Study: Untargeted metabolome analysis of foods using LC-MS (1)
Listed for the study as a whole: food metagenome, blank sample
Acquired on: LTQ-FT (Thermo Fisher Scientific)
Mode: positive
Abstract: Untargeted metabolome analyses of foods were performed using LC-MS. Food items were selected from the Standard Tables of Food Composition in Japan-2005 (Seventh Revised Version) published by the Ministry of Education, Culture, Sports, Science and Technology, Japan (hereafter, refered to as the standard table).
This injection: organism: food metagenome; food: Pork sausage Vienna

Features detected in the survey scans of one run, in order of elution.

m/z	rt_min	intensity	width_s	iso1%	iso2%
425.218	88.38	7.9e3	22	-	-
506.420	88.46	5.3e4	31	25	-
1009.627	88.52	7.3e4	18	45	-
267.172	88.52	2.9e4	27	-	-
431.316	88.52	2.6e4	18	-	-
468.405	88.52	1.8e4	18	-	-
1059.628	88.52	1.7e4	35	-	-
1104.636	88.52	1.2e4	35	-	-
462.295	88.52	1.0e4	27	-	-
1102.611	88.60	3.8e4	49	92	-
391.284	88.60	1.8e4	215	-	-
480.402	88.60	1.4e4	22	-	-
690.541	88.60	1.1e4	31	-	-
519.980	88.60	9.1e3	53	-	-
722.355	88.68	3.5e4	26	-	-
562.950	88.68	2.8e4	35	-	-
559.448	88.68	1.0e4	26	-	-
605.266	88.68	9.9e3	31	-	-
609.295	88.75	8.7e4	40	44	-
967.419	88.75	2.0e4	35	-	-
936.573	88.75	1.9e4	35	-	-
673.219	88.75	1.8e4	49	-	-
483.719	88.75	1.2e4	66	-	-
198.185	88.75	9.3e3	92	-	-
520.489	88.75	9.0e3	31	-	-
373.239	88.83	1.1e4	107	-	-
570.355	88.90	8.6e4	49	37	9
1141.553	88.90	8.1e4	17	75	-
1090.595	88.90	4.5e4	26	60	-
436.320	88.90	4.1e4	31	-	-
882.433	88.90	2.8e4	21	-	-
750.202	88.90	2.3e4	57	-	-
520.254	88.90	2.3e4	56	-	-
520.463	88.90	1.1e4	34	-	-
298.245	88.90	1.0e4	79	-	-
479.850	88.90	9.9e3	26	-	-
520.542	88.90	7.8e3	34	-	-
542.321	88.97	6.0e4	69	29	-
832.624	88.97	2.7e4	48	-	-
964.820	88.97	2.7e4	84	-	-
1061.649	88.97	2.1e4	48	-	-
548.301	88.97	1.8e4	30	-	-
1063.673	88.97	1.1e4	40	-	-
520.516	88.97	1.1e4	53	-	-
1043.663	88.97	1.0e4	30	-	-
520.136	88.97	8.8e3	52	-	-
520.190	88.97	8.7e3	22	-	-
296.259	89.04	3.2e4	26	-	-
318.206	89.04	2.7e4	22	-	-
1066.629	89.04	2.5e4	38	68	-
521.276	89.04	1.4e4	52	-	-
521.236	89.04	1.0e4	34	-	-
518.458	89.04	9.9e3	31	-	-
601.254	89.11	6.4e4	30	35	-
286.143	89.11	5.5e4	85	-	-
892.538	89.11	2.7e4	26	-	-
1068.137	89.11	2.0e4	34	-	-
628.337	89.19	7.0e4	30	41	-
642.356	89.19	2.0e4	38	-	-
619.280	89.19	1.9e4	34	-	-
249.206	89.19	9.8e3	155	-	-
563.834	89.32	1.7e4	61	-	-
520.214	89.32	1.6e4	82	-	-
518.840	89.32	1.5e4	52	-	-
263.237	89.39	6.6e4	29	-	-
522.285	89.39	1.8e4	66	-	-
846.064	89.39	1.5e4	26	-	-
322.273	89.47	8.9e4	25	25	-
607.508	89.47	1.8e4	17	-	-
537.246	89.47	1.6e4	25	-	-
560.315	89.54	2.7e4	63	-	-
671.403	89.61	9.0e4	21	50	-
506.323	89.61	3.5e4	25	-	-
519.210	89.61	2.9e4	192	-	-
561.192	89.61	2.4e4	113	-	-
332.280	89.61	1.1e4	57	-	-
559.278	89.68	2.8e4	21	-	-
271.226	89.74	3.0e4	28	-	-
610.298	89.74	2.9e4	67	-	-
538.518	89.74	2.5e4	211	-	-
295.226	89.74	1.9e4	81	-	-
625.326	89.81	4.1e4	36	46	-
362.172	89.81	2.6e4	20	-	-
516.968	89.81	2.2e4	44	-	-
760.465	89.81	1.5e4	32	-	-
936.480	89.88	3.7e4	28	55	-
651.342	89.88	3.2e4	44	-	-
1120.609	89.88	3.0e4	78	-	-
441.275	89.88	2.7e4	23	-	-
675.748	89.88	2.6e4	41	-	-
385.245	89.88	1.9e4	20	-	-
340.148	89.88	1.4e4	24	-	-
209.117	89.94	2.7e4	16	-	-
403.212	89.94	2.4e4	20	-	-
487.281	89.94	2.2e4	20	-	-
434.253	90.00	5.4e4	24	-	-
777.476	90.00	2.7e4	20	-	-
840.499	90.07	4.9e4	16	-	-
410.289	90.14	4.8e4	20	-	-
696.339	90.14	3.3e4	27	-	-
585.286	90.14	1.4e4	31	-	-
330.179	90.21	1.7e4	42	-	-
343.266	90.21	1.4e4	162	-	-
480.308	90.27	3.3e4	56	-	-
572.295	90.27	3.2e4	27	-	-
361.248	90.27	2.7e4	26	-	-
518.460	90.27	2.1e4	31	-	-
860.536	90.27	1.9e4	30	-	-
847.074	90.27	1.8e4	38	-	-
562.951	90.33	3.7e4	64	-	-
752.544	90.33	3.2e4	41	-	-
517.715	90.33	3.2e4	163	-	-
615.343	90.33	3.1e4	22	-	-
516.971	90.33	2.9e4	116	-	-
967.421	90.33	2.8e4	30	-	-
610.561	90.33	2.4e4	49	-	-
518.836	90.33	1.7e4	61	-	-
846.549	90.39	3.7e4	27	-	-
438.236	90.39	3.5e4	42	-	-
563.832	90.39	2.2e4	91	-	-
613.690	90.39	2.2e4	117	-	-
772.545	90.39	1.8e4	85	-	-
796.544	90.39	1.6e4	22	-	-
846.074	90.39	1.6e4	46	-	-
712.362	90.39	1.1e4	34	-	-
810.482	90.46	3.6e4	23	-	-
750.201	90.46	3.3e4	127	-	-
747.082	90.46	2.6e4	127	-	-
551.357	90.51	4.0e4	37	-	-
382.331	90.51	3.9e4	15	-	-
562.070	90.51	2.8e4	98	-	-
814.558	90.51	2.6e4	34	-	-
1059.609	90.51	2.0e4	32	-	-
878.611	90.58	4.6e4	30	-	-
546.355	90.58	1.5e4	29	-	-
519.591	90.58	1.1e4	46	-	-
677.019	90.64	2.4e4	179	-	-
1058.581	90.71	3.0e4	29	70	-
561.193	90.71	2.7e4	25	-	-
843.092	90.77	3.9e4	55	-	-
856.417	90.77	3.4e4	20	-	-
967.408	90.77	3.3e4	48	-	-
571.181	90.77	2.0e4	29	-	-
486.191	90.82	8.7e4	33	36	-
1026.676	90.82	4.7e4	17	79	-
562.951	90.82	2.8e4	33	-	-
616.336	90.82	2.8e4	25	-	-
313.164	90.82	9.5e3	36	-	-
702.350	90.88	3.8e4	25	-	-
198.185	90.88	1.3e4	90	-	-
391.282	90.88	1.2e4	28	-	-
279.232	90.93	8.7e4	25	22	-
1167.571	90.93	8.4e4	22	78	-
1189.548	90.93	6.7e4	21	91	-
619.277	91.12	8.3e4	38	37	-
642.353	91.12	6.5e4	41	40	-
1216.572	91.12	3.2e4	27	-	-
635.250	91.12	2.5e4	47	-	-
344.223	91.12	1.9e4	16	-	-
1224.622	91.25	3.8e4	20	-	-
597.209	91.25	2.3e4	36	-	-
382.329	91.25	1.5e4	27	-	-
883.422	91.25	1.1e4	24	-	-
597.796	91.32	4.5e4	12	-	-
1217.587	91.32	3.5e4	36	56	-
271.226	91.32	3.1e4	24	-	-
1205.584	91.32	2.6e4	29	-	-
1307.649	91.32	2.5e4	19	-	-
882.434	91.32	1.8e4	65	-	-
479.853	91.32	1.1e4	47	-	-
621.303	91.45	8.4e4	75	38	-
570.355	91.45	8.0e4	57	32	-
644.377	91.45	3.0e4	41	-	-
343.266	91.45	1.9e4	96	-	-
295.226	91.45	1.4e4	37	-	-
286.143	91.50	4.9e4	37	-	-
722.353	91.50	4.3e4	33	46	-
603.291	91.50	3.0e4	41	30	-
640.339	91.50	2.6e4	29	-	-
538.520	91.58	2.6e4	190	-	-
203.179	91.58	2.4e4	25	-	-
833.517	91.58	1.3e4	40	-	-
736.368	91.66	7.0e4	25	53	-
299.258	91.66	4.5e4	29	-	-
1219.589	91.66	2.7e4	42	-	-
696.337	91.66	1.9e4	17	-	-
613.283	91.66	1.2e4	22	-	-
255.232	91.73	7.8e4	26	-	-
391.285	91.73	1.6e4	151	-	-
328.274	91.73	1.1e4	33	-	-
332.278	91.73	7.2e3	18	-	-
296.258	91.81	2.6e4	22	-	-
1036.598	91.87	5.0e4	52	83	-
1062.623	91.87	4.5e4	33	70	-
627.343	91.87	3.6e4	41	-	-
653.358	91.87	1.8e4	38	-	-
754.378	91.87	1.6e4	22	-	-
1036.605	91.94	6.3e4	38	66	-
1062.609	91.94	5.0e4	31	103	-
1124.124	91.94	1.6e4	45	-	-
714.445	92.01	7.6e4	26	39	-
964.510	92.01	7.3e4	28	63	-
962.232	92.01	3.7e4	26	-	-
561.196	92.01	3.0e4	51	-	-
440.267	92.01	1.3e4	60	-	-
781.510	92.08	7.7e4	22	49	-
443.291	92.08	4.4e4	26	-	-
373.249	92.08	4.3e4	26	-	-
677.017	92.08	3.7e4	26	-	-
1124.104	92.08	2.9e4	34	-	-
560.318	92.08	2.8e4	38	-	-
747.084	92.08	2.8e4	25	-	-
847.061	92.08	2.7e4	43	-	-
506.323	92.14	6.3e4	37	24	-
750.201	92.14	4.3e4	42	-	-
364.188	92.14	3.7e4	26	-	-
612.642	92.14	3.6e4	17	-	-
561.191	92.14	3.2e4	32	-	-
675.749	92.14	2.5e4	53	-	-
387.265	92.14	2.3e4	30	-	-
563.831	92.14	1.8e4	37	-	-
249.206	92.14	1.5e4	90	-	-
471.395	92.20	4.3e4	21	-	-
959.669	92.20	3.6e4	45	-	-
839.162	92.20	2.7e4	27	-	-
772.547	92.20	2.0e4	48	-	-
279.231	92.25	8.5e4	29	20	-
687.355	92.25	4.8e4	26	-	-
470.422	92.25	2.6e4	29	-	-
880.628	92.37	5.0e4	41	-	-
359.261	92.37	2.5e4	245	-	-
663.445	92.37	1.0e4	38	-	-
544.337	92.43	9.1e3	35	-	-
496.435	92.50	1.3e4	27	-	-
462.337	92.50	1.1e4	31	-	-
456.404	92.50	8.2e3	38	-	-
1130.739	92.56	3.1e4	24	80	-
798.564	92.56	1.0e4	58	-	-
313.163	92.56	9.4e3	73	-	-
198.185	92.56	8.8e3	115	-	-
655.355	92.63	4.4e4	27	-	-
346.237	92.63	4.0e4	20	24	-
626.322	92.63	1.4e4	34	-	-
1062.616	92.70	5.8e4	31	-	-
645.294	92.70	2.9e4	27	-	-
722.351	92.70	2.7e4	43	46	-
1064.626	92.70	1.3e4	27	-	-
833.503	92.70	9.5e3	39	-	-
373.240	92.70	8.6e3	61	-	-
408.276	92.70	5.5e3	34	-	-
754.379	92.77	6.0e4	35	48	-
978.528	92.77	4.3e4	23	75	-
697.416	92.77	2.4e4	23	-	-
312.661	92.77	2.3e4	19	-	-
677.021	92.77	1.2e4	27	-	-
387.264	92.83	1.3e4	19	-	-
639.551	92.83	7.9e3	35	-	-
521.252	92.89	6.6e4	23	-	-
469.281	92.89	5.1e4	27	27	-
753.302	92.89	2.1e4	14	-	-
772.542	92.89	1.7e4	27	-	-
641.358	92.95	1.8e4	23	-	-
299.258	92.95	7.2e3	39	-	-
735.312	93.01	3.6e4	23	-	-
585.291	93.01	1.7e4	23	-	-
538.389	93.01	7.2e3	28	-	-
571.280	93.08	7.1e4	27	32	-
584.285	93.08	1.8e4	38	-	-
480.341	93.08	1.2e4	23	-	-
328.274	93.08	1.1e4	126	-	-
434.207	93.15	4.4e4	28	33	-
696.338	93.15	2.8e4	19	-	-
684.338	93.15	1.9e4	23	-	-
903.627	93.15	1.7e4	35	-	-
666.606	93.15	8.8e3	52	-	-
539.521	93.15	8.5e3	62	-	-
645.301	93.21	1.1e4	52	-	-
833.513	93.21	6.1e3	38	-	-
546.355	93.27	8.9e4	93	30	-
468.308	93.27	5.0e4	41	-	-
668.368	93.27	2.9e4	33	-	-
949.594	93.27	1.7e4	21	-	-
612.305	93.27	7.5e3	36	-	-
508.341	93.34	1.6e4	69	-	-
528.328	93.34	1.3e4	25	-	-
959.680	93.34	1.2e4	25	-	-
628.337	93.42	6.9e4	29	39	-
619.277	93.42	6.1e4	26	42	-
931.616	93.42	3.7e4	32	-	-
635.250	93.42	2.8e4	29	-	-
728.354	93.42	1.9e4	22	-	-
901.612	93.42	6.5e3	29	-	-
464.152	93.42	5.0e3	36	-	-
1060.600	93.49	8.4e4	22	72	25
512.207	93.49	2.5e4	26	-	-
611.309	93.49	1.9e4	114	-	-
508.337	93.49	1.8e4	48	-	-
1390.932	93.57	8.5e4	41	92	37
772.550	93.57	2.4e4	103	-	-
480.344	93.57	2.3e4	143	-	-
534.451	93.57	1.9e4	23	-	-
486.296	93.57	1.8e4	76	-	-
886.546	93.57	1.7e4	21	-	-
983.659	93.57	1.4e4	26	-	-
873.580	93.57	1.4e4	65	-	-
777.611	93.57	1.3e4	41	-	-
610.564	93.57	1.2e4	45	-	-
464.413	93.57	7.1e3	32	-	-
464.173	93.57	6.2e3	49	-	-
464.131	93.57	5.0e3	27	-	-
542.290	93.64	2.3e4	52	-	-
967.414	93.64	2.0e4	107	-	-
519.209	93.64	1.7e4	57	-	-
776.597	93.64	1.6e4	50	-	-
840.577	93.64	1.4e4	52	-	-
332.281	93.64	9.5e3	36	-	-
253.086	93.64	5.1e3	29	-	-
854.552	93.69	2.0e4	46	-	-
279.159	93.69	1.1e4	40	-	-
904.550	93.69	9.8e3	36	-	-
724.365	93.69	9.2e3	37	-	-
872.566	93.75	2.3e4	60	-	-
561.194	93.75	2.0e4	68	-	-
854.562	93.75	1.8e4	40	-	-
774.563	93.75	1.4e4	31	-	-
822.571	93.75	1.3e4	32	-	-
464.228	93.75	1.2e4	32	-	-
707.406	93.80	4.9e4	20	-	-
355.153	93.80	3.1e4	20	-	-
722.353	93.80	3.1e4	23	-	-
577.372	93.80	2.2e4	57	-	-
663.454	93.80	1.6e4	68	-	-
570.352	93.80	1.5e4	66	-	-
464.245	93.80	1.5e4	57	-	-
639.347	93.80	1.3e4	16	-	-
518.837	93.80	1.1e4	57	-	-
509.341	93.80	7.9e3	28	-	-
470.420	93.88	4.2e4	40	25	-
467.265	93.88	3.0e4	28	-	-
949.598	93.88	1.8e4	28	-	-
287.146	93.88	1.4e4	27	-	-
886.541	93.95	1.4e4	21	-	-
615.339	93.95	1.3e4	31	-	-
464.194	93.95	7.3e3	36	-	-
1086.619	94.02	6.9e4	77	60	25
748.634	94.02	1.1e4	21	-	-
754.378	94.10	3.4e4	32	42	-
738.379	94.10	3.3e4	59	-	-
712.367	94.16	4.0e4	28	33	-
600.314	94.16	3.8e4	24	31	-
411.321	94.16	3.3e4	24	-	-
626.321	94.16	1.9e4	33	-	-
653.529	94.16	8.7e3	35	-	-
329.284	94.16	6.8e3	28	-	-
1084.616	94.21	1.4e4	43	-	-
521.252	94.28	4.9e4	23	-	-
645.291	94.28	4.1e4	65	-	-
715.344	94.28	3.2e4	19	-	-
643.588	94.28	6.5e3	20	-	-
625.178	94.35	6.9e4	23	54	80
281.247	94.35	3.6e4	30	-	-
629.173	94.35	3.5e4	16	-	-
299.258	94.42	8.8e4	30	21	-
629.354	94.48	2.6e4	49	35	-
807.533	94.55	4.0e4	26	-	-
673.220	94.55	3.8e4	33	-	-
674.481	94.55	2.6e4	25	-	-
1061.604	94.55	1.8e4	27	-	-
344.289	94.55	1.4e4	25	-	-
562.949	94.60	6.4e4	29	-	-
1215.564	94.60	6.3e4	18	94	-
964.823	94.60	6.3e4	37	-	-
366.204	94.60	5.6e4	25	-	-
1193.587	94.60	5.5e4	18	-	-
718.476	94.60	5.4e4	29	-	-
445.305	94.60	5.0e4	29	-	-
959.673	94.60	4.7e4	37	-	-
748.636	94.60	4.3e4	18	-	-
560.320	94.60	4.1e4	37	-	-
562.071	94.60	4.1e4	37	-	-
675.750	94.60	3.8e4	22	-	-
344.175	94.60	3.6e4	29	-	-
563.830	94.60	2.9e4	33	-	-
615.793	94.60	2.3e4	37	-	-
344.278	94.60	2.2e4	33	-	-
344.145	94.60	2.0e4	29	-	-
344.157	94.60	1.8e4	33	-	-
614.737	94.65	5.3e4	29	-	-
747.090	94.65	4.8e4	37	-	-
389.280	94.65	4.1e4	37	-	-
1220.620	94.65	4.1e4	25	-	-
1127.630	94.65	4.1e4	33	-	-
620.285	94.65	3.8e4	25	-	-
518.836	94.65	2.9e4	18	-	-
661.268	94.65	1.6e4	57	-	-
688.006	94.65	1.6e4	21	-	-
623.217	94.65	1.2e4	33	-	-
517.715	94.71	5.1e4	33	-	-
516.974	94.71	3.2e4	45	-	-
344.300	94.71	1.9e4	29	-	-
